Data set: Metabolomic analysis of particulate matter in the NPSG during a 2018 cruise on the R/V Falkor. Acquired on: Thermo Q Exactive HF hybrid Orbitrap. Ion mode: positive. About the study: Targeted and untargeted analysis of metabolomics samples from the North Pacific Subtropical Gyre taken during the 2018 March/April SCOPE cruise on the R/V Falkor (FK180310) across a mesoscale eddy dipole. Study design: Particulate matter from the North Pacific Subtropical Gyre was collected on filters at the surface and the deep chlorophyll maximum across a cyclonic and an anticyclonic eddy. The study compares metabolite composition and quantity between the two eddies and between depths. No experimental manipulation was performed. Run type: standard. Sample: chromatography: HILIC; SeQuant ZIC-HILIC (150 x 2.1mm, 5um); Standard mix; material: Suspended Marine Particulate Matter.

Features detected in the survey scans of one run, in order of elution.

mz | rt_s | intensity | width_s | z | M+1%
364.233 | 852 | 4.2e4 | 41 | - | -
102.128 | 852 | 3.7e4 | 19 | - | -
228.123 | 852 | 3.5e4 | 8 | - | -
221.008 | 853 | 6.2e4 | 34 | - | -
174.113 | 853 | 3.7e4 | 22 | - | -
211.097 | 853 | 3.7e4 | 23 | - | -
74.072 | 853 | 3.6e4 | 9 | - | -
138.103 | 855 | 3.4e4 | 9 | - | -
213.149 | 856 | 4.4e4 | 86 | - | -
151.098 | 856 | 4.1e4 | 22 | - | -
108.056 | 856 | 3.7e4 | 10 | - | -
96.958 | 856 | 3.5e4 | 5 | - | -
112.086 | 857 | 4.4e4 | 12 | - | -
145.934 | 857 | 3.6e4 | 6 | - | -
231.123 | 857 | 3.4e4 | 17 | - | -
139.087 | 858 | 4.4e4 | 13 | - | -
117.091 | 858 | 4.2e4 | 24 | - | -
161.013 | 858 | 4.2e4 | 52 | - | -
267.159 | 858 | 3.4e4 | 7 | - | -
149.082 | 859 | 5.0e4 | 86 | - | -
150.091 | 859 | 4.7e4 | 89 | - | -
280.002 | 859 | 4.4e4 | 68 | - | -
75.100 | 859 | 3.8e4 | 25 | - | -
119.069 | 860 | 4.1e4 | 33 | - | -
136.112 | 860 | 3.8e4 | 35 | - | -
330.965 | 860 | 3.5e4 | 37 | - | -
98.072 | 861 | 1.3e5 | 33 | - | -
307.083 | 861 | 6.7e4 | 14 | - | -
613.159 | 861 | 1.7e5 | 20 | 1 | 21
111.067 | 861 | 4.7e4 | 179 | - | -
177.055 | 861 | 4.4e4 | 44 | - | -
135.081 | 861 | 4.3e4 | 29 | - | -
138.066 | 861 | 4.0e4 | 62 | - | -
237.149 | 861 | 3.7e4 | 29 | - | -
271.154 | 862 | 4.2e4 | 24 | - | -
410.971 | 862 | 3.4e4 | 13 | - | -
635.129 | 863 | 3.6e4 | 16 | - | -
201.021 | 864 | 5.2e4 | 109 | - | -
480.940 | 864 | 4.3e4 | 31 | - | -
72.045 | 864 | 3.4e4 | 13 | - | -
499.952 | 865 | 5.6e4 | 92 | - | -
649.883 | 865 | 4.2e4 | 33 | - | -
199.993 | 865 | 3.6e4 | 22 | - | -
395.008 | 865 | 3.5e4 | 9 | - | -
183.036 | 866 | 6.8e4 | 13 | - | -
271.974 | 866 | 4.0e4 | 11 | - | -
228.232 | 866 | 3.5e4 | 23 | - | -
278.212 | 866 | 3.3e4 | 10 | - | -
199.181 | 868 | 3.9e4 | 72 | - | -
117.091 | 871 | 3.8e4 | 13 | - | -
108.056 | 871 | 3.4e4 | 7 | - | -
232.155 | 872 | 4.2e4 | 43 | - | -
93.041 | 872 | 3.6e4 | 13 | - | -
178.023 | 872 | 3.3e4 | 9 | - | -
213.149 | 873 | 3.8e4 | 23 | - | -
177.026 | 873 | 3.7e4 | 15 | - | -
301.165 | 873 | 3.4e4 | 10 | - | -
140.021 | 874 | 1.5e5 | 718 | - | -
112.087 | 874 | 5.1e4 | 24 | - | -
123.112 | 874 | 4.4e4 | 6 | - | -
129.091 | 874 | 4.1e4 | 40 | - | -
156.102 | 874 | 3.8e4 | 38 | - | -
139.087 | 875 | 3.3e4 | 14 | - | -
136.076 | 876 | 3.5e4 | 15 | - | -
74.531 | 878 | 4.0e4 | 24 | - | -
170.089 | 880 | 3.9e4 | 28 | - | -
80.980 | 880 | 3.7e4 | 33 | - | -
131.081 | 881 | 3.9e4 | 17 | - | -
99.532 | 881 | 4.9e4 | 33 | - | -
331.962 | 881 | 3.7e4 | 5 | - | -
273.002 | 882 | 8.0e4 | 15 | - | -
310.988 | 882 | 5.6e4 | 64 | - | -
143.003 | 882 | 4.4e4 | 15 | - | -
256.263 | 882 | 4.3e4 | 65 | - | -
173.081 | 882 | 4.1e4 | 5 | - | -
457.924 | 882 | 3.4e4 | 10 | - | -
177.026 | 883 | 4.4e4 | 5 | - | -
455.962 | 883 | 4.3e4 | 28 | - | -
168.102 | 883 | 3.5e4 | 8 | - | -
160.097 | 886 | 3.4e4 | 7 | - | -
135.081 | 887 | 4.7e4 | 6 | - | -
496.917 | 887 | 4.0e4 | 45 | - | -
153.077 | 887 | 3.8e4 | 30 | - | -
167.093 | 888 | 3.9e4 | 7 | - | -
244.154 | 888 | 3.8e4 | 17 | - | -
143.081 | 889 | 4.4e4 | 23 | - | -
223.133 | 889 | 3.9e4 | 43 | - | -
225.038 | 889 | 3.8e4 | 9 | - | -
187.144 | 889 | 3.6e4 | 24 | - | -
151.123 | 890 | 4.0e4 | 37 | - | -
279.159 | 890 | 3.6e4 | 7 | - | -
145.934 | 890 | 4.5e4 | 12 | - | -
253.015 | 891 | 5.6e4 | 21 | - | -
211.096 | 891 | 4.6e4 | 22 | - | -
126.103 | 891 | 3.5e4 | 34 | - | -
123.112 | 892 | 4.1e4 | 25 | - | -
269.138 | 892 | 3.8e4 | 32 | - | -
169.134 | 892 | 3.7e4 | 71 | - | -
102.536 | 893 | 3.4e4 | 14 | - | -
227.303 | 894 | 4.3e4 | 30 | - | -
267.976 | 894 | 4.1e4 | 68 | - | -
195.025 | 895 | 1.4e5 | 25 | - | -
144.138 | 895 | 7.6e4 | 20 | - | -
270.166 | 895 | 7.4e4 | 12 | - | -
140.082 | 895 | 6.2e4 | 19 | - | -
255.159 | 895 | 5.0e4 | 19 | - | -
75.100 | 895 | 4.3e4 | 381 | - | -
156.102 | 895 | 3.5e4 | 13 | - | -
88.040 | 895 | 3.4e4 | 11 | - | -
233.150 | 896 | 1.2e5 | 14 | - | -
190.157 | 896 | 1.1e5 | 15 | - | -
167.093 | 896 | 4.2e4 | 7 | - | -
278.212 | 896 | 4.0e4 | 55 | - | -
177.127 | 897 | 3.4e4 | 22 | - | -
123.141 | 898 | 3.6e4 | 29 | - | -
93.041 | 898 | 3.5e4 | 15 | - | -
85.077 | 899 | 5.2e4 | 60 | - | -
174.112 | 899 | 3.9e4 | 28 | - | -
254.999 | 899 | 3.6e4 | 32 | - | -
96.056 | 899 | 3.5e4 | 12 | - | -
218.139 | 899 | 4.3e4 | 129 | - | -
60.058 | 899 | 3.7e4 | 7 | - | -
135.117 | 899 | 3.7e4 | 28 | - | -
312.016 | 899 | 3.4e4 | 14 | - | -
183.032 | 900 | 8.0e4 | 52 | - | -
112.062 | 900 | 4.6e4 | 12 | - | -
649.883 | 900 | 4.2e4 | 82 | - | -
276.181 | 900 | 3.9e4 | 29 | - | -
199.992 | 900 | 3.6e4 | 5 | - | -
480.940 | 900 | 3.5e4 | 8 | - | -
102.128 | 901 | 3.7e4 | 34 | - | -
144.031 | 902 | 3.6e4 | 24 | - | -
187.144 | 903 | 3.6e4 | 29 | - | -
135.081 | 904 | 3.8e4 | 21 | - | -
129.066 | 904 | 3.4e4 | 6 | - | -
149.082 | 905 | 4.2e4 | 39 | - | -
376.233 | 906 | 4.5e4 | 40 | - | -
112.087 | 906 | 3.8e4 | 7 | - | -
133.101 | 906 | 3.4e4 | 31 | - | -
503.912 | 907 | 7.4e4 | 62 | - | -
172.133 | 907 | 3.9e4 | 58 | - | -
180.102 | 907 | 3.6e4 | 16 | - | -
140.082 | 908 | 5.6e4 | 23 | - | -
324.202 | 908 | 4.8e4 | 81 | - | -
648.886 | 908 | 4.2e4 | 53 | - | -
202.180 | 908 | 3.8e4 | 11 | - | -
213.149 | 909 | 4.4e4 | 156 | - | -
137.984 | 909 | 4.0e4 | 55 | - | -
276.181 | 909 | 3.9e4 | 22 | - | -
156.102 | 909 | 3.4e4 | 13 | - | -
127.076 | 909 | 8.4e4 | 38 | - | -
229.016 | 909 | 4.7e4 | 89 | - | -
74.033 | 909 | 4.6e4 | 31 | - | -
267.159 | 909 | 4.4e4 | 37 | - | -
237.149 | 909 | 4.2e4 | 23 | - | -
142.123 | 909 | 4.1e4 | 23 | - | -
543.942 | 909 | 4.0e4 | 68 | - | -
396.037 | 910 | 4.2e4 | 43 | - | -
112.087 | 911 | 4.3e4 | 8 | - | -
712.879 | 911 | 4.1e4 | 14 | - | -
232.155 | 911 | 3.8e4 | 33 | - | -
410.971 | 911 | 3.4e4 | 11 | - | -
605.892 | 911 | 3.4e4 | 21 | - | -
172.097 | 911 | 3.4e4 | 12 | - | -
455.962 | 912 | 4.5e4 | 48 | - | -
241.004 | 912 | 3.9e4 | 32 | - | -
96.081 | 912 | 3.7e4 | 42 | - | -
211.097 | 912 | 3.5e4 | 18 | - | -
227.304 | 913 | 4.1e4 | 15 | - | -
285.170 | 913 | 4.1e4 | 12 | - | -
301.165 | 913 | 3.5e4 | 7 | - | -
350.217 | 914 | 3.9e4 | 56 | - | -
191.957 | 915 | 3.7e4 | 22 | - | -
151.123 | 915 | 3.5e4 | 46 | - | -
153.077 | 916 | 3.5e4 | 14 | - | -
149.082 | 917 | 4.1e4 | 15 | - | -
102.029 | 917 | 4.1e4 | 21 | - | -
167.093 | 918 | 3.8e4 | 12 | - | -
120.973 | 918 | 3.3e4 | 19 | - | -
131.081 | 918 | 4.2e4 | 23 | - | -
180.102 | 919 | 3.8e4 | 13 | - | -
613.159 | 921 | 3.5e4 | 7 | - | -
112.087 | 922 | 4.0e4 | 15 | - | -
72.045 | 922 | 3.5e4 | 11 | - | -
183.032 | 923 | 7.0e4 | 10 | - | -
330.965 | 923 | 4.8e4 | 15 | - | -
271.154 | 923 | 4.3e4 | 36 | - | -
712.878 | 923 | 4.1e4 | 9 | - | -
244.155 | 923 | 4.0e4 | 52 | - | -
227.303 | 923 | 3.8e4 | 12 | - | -
108.056 | 923 | 3.8e4 | 46 | - | -
258.134 | 923 | 3.4e4 | 12 | - | -
140.082 | 924 | 5.0e4 | 16 | - | -
212.128 | 924 | 4.3e4 | 64 | - | -
145.934 | 924 | 4.1e4 | 13 | - | -
480.940 | 924 | 3.8e4 | 44 | - | -
143.081 | 924 | 3.4e4 | 17 | - | -
135.081 | 925 | 4.3e4 | 39 | - | -
104.082 | 926 | 7.0e4 | 64 | - | -
255.159 | 926 | 5.4e4 | 5 | - | -
544.939 | 926 | 4.9e4 | 77 | - | -
167.093 | 926 | 3.5e4 | 12 | - | -
149.096 | 927 | 4.3e4 | 56 | - | -
237.911 | 928 | 4.8e4 | 75 | - | -
74.531 | 929 | 5.6e4 | 37 | - | -
271.974 | 930 | 3.5e4 | 10 | - | -
603.894 | 931 | 3.8e4 | 21 | - | -
115.059 | 932 | 4.4e4 | 22 | - | -
301.165 | 932 | 3.6e4 | 8 | - | -
85.051 | 932 | 3.5e4 | 6 | - | -
96.056 | 932 | 3.4e4 | 12 | - | -
192.138 | 933 | 5.5e4 | 39 | - | -
249.185 | 933 | 5.0e4 | 55 | - | -
145.979 | 933 | 3.9e4 | 18 | - | -
145.934 | 934 | 5.1e4 | 12 | - | -
202.040 | 934 | 4.4e4 | 20 | - | -
138.066 | 934 | 4.3e4 | 85 | - | -
376.233 | 934 | 3.7e4 | 51 | - | -
254.999 | 934 | 3.6e4 | 27 | - | -
199.180 | 935 | 4.1e4 | 8 | - | -
271.154 | 935 | 3.8e4 | 24 | - | -
227.301 | 935 | 3.6e4 | 14 | - | -
324.202 | 936 | 4.3e4 | 120 | - | -
136.105 | 936 | 3.7e4 | 6 | - | -
312.016 | 937 | 3.4e4 | 10 | - | -
112.087 | 938 | 4.3e4 | 18 | - | -
139.087 | 938 | 3.5e4 | 36 | - | -
126.103 | 938 | 4.0e4 | 7 | - | -
264.144 | 939 | 5.0e4 | 61 | - | -
336.326 | 939 | 4.7e4 | 175 | - | -
255.123 | 939 | 4.4e4 | 103 | - | -
116.988 | 940 | 1.6e5 | 20 | - | -
98.978 | 940 | 9.3e4 | 20 | - | -
143.003 | 940 | 6.8e4 | 19 | - | -
118.986 | 940 | 5.4e4 | 92 | - | -
163.075 | 940 | 4.8e4 | 468 | - | -
161.096 | 940 | 4.6e4 | 125 | - | -
186.112 | 940 | 4.3e4 | 54 | - | -
225.038 | 940 | 4.1e4 | 7 | - | -
156.102 | 940 | 3.9e4 | 72 | - | -
129.091 | 941 | 5.0e4 | 55 | - | -
340.348 | 941 | 4.2e4 | 6 | - | -
250.128 | 941 | 3.7e4 | 50 | - | -
272.010 | 941 | 3.7e4 | 27 | - | -
167.154 | 941 | 3.6e4 | 47 | - | -
228.232 | 941 | 3.5e4 | 33 | - | -
278.211 | 941 | 3.3e4 | 11 | - | -
191.957 | 942 | 5.2e4 | 54 | - | -
145.028 | 942 | 4.1e4 | 34 | - | -
135.117 | 942 | 3.9e4 | 34 | - | -
290.269 | 942 | 3.4e4 | 20 | - | -
131.070 | 944 | 4.2e4 | 178 | - | -
178.123 | 944 | 3.7e4 | 9 | - | -
60.058 | 944 | 3.5e4 | 44 | - | -
269.138 | 944 | 3.4e4 | 21 | - | -
112.087 | 945 | 4.0e4 | 5 | - | -
102.128 | 945 | 3.9e4 | 22 | - | -
127.075 | 946 | 1.1e5 | 18 | - | -
140.082 | 946 | 6.1e4 | 14 | - | -
256.263 | 946 | 4.6e4 | 53 | - | -
280.002 | 946 | 3.9e4 | 17 | - | -
131.081 | 947 | 3.6e4 | 20 | - | -
199.993 | 947 | 3.5e4 | 20 | - | -
98.072 | 947 | 1.5e5 | 179 | - | -
289.984 | 947 | 5.6e4 | 26 | - | -
151.098 | 947 | 4.1e4 | 68 | - | -
83.018 | 948 | 1.1e5 | 349 | - | -
647.883 | 948 | 5.0e4 | 110 | - | -
117.989 | 948 | 4.9e4 | 38 | - | -
80.980 | 948 | 4.0e4 | 38 | - | -
267.159 | 948 | 3.6e4 | 5 | - | -
605.893 | 948 | 3.4e4 | 12 | - | -
218.003 | 949 | 8.5e4 | 91 | - | -
126.103 | 949 | 3.5e4 | 11 | - | -
173.081 | 950 | 4.2e4 | 13 | - | -
144.031 | 950 | 4.1e4 | 25 | - | -
153.077 | 950 | 3.5e4 | 41 | - | -
244.191 | 950 | 3.4e4 | 40 | - | -
112.087 | 953 | 4.7e4 | 13 | - | -
117.091 | 954 | 3.7e4 | 75 | - | -
249.185 | 954 | 3.7e4 | 6 | - | -
149.082 | 954 | 3.6e4 | 25 | - | -
227.024 | 954 | 3.4e4 | 39 | - | -
229.016 | 955 | 4.3e4 | 53 | - | -
74.033 | 955 | 4.2e4 | 29 | - | -
150.091 | 955 | 3.6e4 | 54 | - | -
145.934 | 955 | 3.5e4 | 10 | - | -
399.970 | 955 | 3.3e4 | 13 | - | -
102.536 | 956 | 3.9e4 | 15 | - | -
223.133 | 956 | 3.5e4 | 5 | - | -
279.159 | 956 | 3.5e4 | 10 | - | -
179.054 | 957 | 4.8e4 | 31 | - | -
605.893 | 958 | 3.5e4 | 4 | - | -
152.107 | 959 | 3.5e4 | 45 | - | -
137.984 | 959 | 3.4e4 | 5 | - | -
250.129 | 960 | 4.1e4 | 104 | - | -
127.075 | 961 | 8.3e4 | 8 | - | -
72.045 | 961 | 3.5e4 | 46 | - | -
140.082 | 962 | 5.5e4 | 34 | - | -
172.133 | 962 | 4.5e4 | 16 | - | -
269.035 | 962 | 3.5e4 | 57 | - | -
143.081 | 962 | 3.5e4 | 25 | - | -
267.159 | 962 | 3.4e4 | 11 | - | -
227.303 | 963 | 4.2e4 | 35 | - | -
480.940 | 963 | 3.8e4 | 14 | - | -
178.083 | 963 | 3.6e4 | 25 | - | -
223.133 | 963 | 3.4e4 | 8 | - | -
226.180 | 964 | 5.3e4 | 304 | - | -
135.081 | 964 | 4.9e4 | 21 | - | -
136.000 | 964 | 3.5e4 | 27 | - | -
180.102 | 967 | 3.6e4 | 35 | - | -
254.999 | 967 | 3.6e4 | 15 | - | -
201.001 | 967 | 3.5e4 | 13 | - | -
74.531 | 967 | 3.8e4 | 14 | - | -
115.059 | 968 | 3.8e4 | 9 | - | -
183.036 | 969 | 8.0e4 | 124 | - | -
396.037 | 969 | 3.7e4 | 40 | - | -
244.191 | 969 | 3.4e4 | 24 | - | -
108.056 | 971 | 3.8e4 | 27 | - | -
173.081 | 972 | 3.5e4 | 20 | - | -
241.004 | 973 | 5.0e4 | 63 | - | -
112.087 | 973 | 4.6e4 | 14 | - | -
603.894 | 973 | 3.4e4 | 13 | - | -
211.097 | 974 | 4.1e4 | 93 | - | -
290.269 | 974 | 4.0e4 | 13 | - | -
187.144 | 974 | 3.6e4 | 20 | - | -
137.984 | 974 | 3.5e4 | 34 | - | -
100.040 | 974 | 3.4e4 | 16 | - | -
127.112 | 974 | 3.3e4 | 29 | - | -
232.155 | 975 | 4.6e4 | 33 | - | -
225.038 | 975 | 3.8e4 | 32 | - | -
96.081 | 975 | 3.7e4 | 15 | - | -
253.143 | 976 | 4.4e4 | 63 | - | -
183.138 | 976 | 3.5e4 | 29 | - | -
85.051 | 976 | 3.4e4 | 31 | - | -
269.138 | 976 | 3.8e4 | 36 | - | -
237.149 | 976 | 3.6e4 | 73 | - | -
367.094 | 977 | 4.4e4 | 61 | - | -
112.086 | 977 | 4.2e4 | 10 | - | -
170.089 | 977 | 4.0e4 | 53 | - | -
163.098 | 977 | 3.8e4 | 19 | - | -
214.972 | 977 | 3.8e4 | 34 | - | -
212.128 | 977 | 3.8e4 | 37 | - | -
271.154 | 977 | 3.5e4 | 43 | - | -
648.886 | 977 | 3.4e4 | 12 | - | -
283.283 | 978 | 7.7e4 | 106 | - | -
278.212 | 978 | 5.5e4 | 39 | - | -
202.040 | 978 | 4.6e4 | 42 | - | -
230.139 | 978 | 4.2e4 | 156 | - | -
267.159 | 978 | 4.1e4 | 50 | - | -
149.096 | 978 | 3.4e4 | 52 | - | -
83.039 | 979 | 7.9e4 | 42 | - | -
105.954 | 979 | 7.3e4 | 310 | - | -
143.003 | 979 | 4.5e4 | 122 | - | -
267.977 | 979 | 3.4e4 | 36 | - | -
180.102 | 984 | 3.5e4 | 15 | - | -
117.989 | 985 | 6.6e4 | 33 | - | -
136.000 | 985 | 4.8e4 | 15 | - | -
136.996 | 985 | 4.5e4 | 63 | - | -
102.029 | 985 | 3.8e4 | 41 | - | -
149.082 | 985 | 3.6e4 | 55 | - | -
179.054 | 986 | 3.9e4 | 15 | - | -
112.087 | 986 | 5.0e4 | 16 | - | -
151.075 | 986 | 4.2e4 | 61 | - | -
227.303 | 986 | 3.8e4 | 13 | - | -
364.233 | 987 | 3.8e4 | 46 | - | -
603.894 | 987 | 3.7e4 | 17 | - | -
151.098 | 987 | 3.3e4 | 7 | - | -
370.991 | 988 | 5.1e4 | 101 | - | -
277.199 | 988 | 4.6e4 | 169 | - | -
186.113 | 988 | 4.0e4 | 7 | - | -
280.002 | 989 | 4.2e4 | 12 | - | -
140.082 | 990 | 6.1e4 | 10 | - | -
310.310 | 990 | 5.7e4 | 168 | - | -
284.295 | 990 | 4.0e4 | 25 | - | -
285.170 | 990 | 3.9e4 | 30 | - | -
456.959 | 991 | 4.1e4 | 63 | - | -
264.144 | 991 | 3.6e4 | 11 | - | -
480.940 | 992 | 4.0e4 | 23 | - | -
272.009 | 992 | 3.4e4 | 11 | - | -
142.048 | 993 | 6.1e4 | 229 | - | -
135.081 | 993 | 3.9e4 | 26 | - | -
712.878 | 993 | 3.9e4 | 11 | - | -
228.232 | 993 | 3.7e4 | 22 | - | -
71.030 | 994 | 5.6e4 | 34 | - | -
227.300 | 997 | 3.4e4 | 14 | - | -
197.154 | 999 | 5.4e4 | 96 | - | -
177.127 | 999 | 4.4e4 | 12 | - | -
151.098 | 999 | 3.8e4 | 16 | - | -
151.123 | 1000 | 3.6e4 | 47 | - | -
312.016 | 1000 | 3.6e4 | 41 | - | -
102.067 | 1001 | 8.2e4 | 7 | - | -
130.098 | 1001 | 8.0e4 | 5 | - | -
140.082 | 1001 | 7.8e4 | 9 | - | -
88.051 | 1001 | 5.7e4 | 10 | - | -
128.082 | 1001 | 5.5e4 | 24 | - | -
116.082 | 1001 | 4.6e4 | 10 | - | -
131.081 | 1001 | 3.8e4 | 10 | - | -
150.091 | 1001 | 3.7e4 | 37 | - | -
278.211 | 1001 | 3.7e4 | 5 | - | -
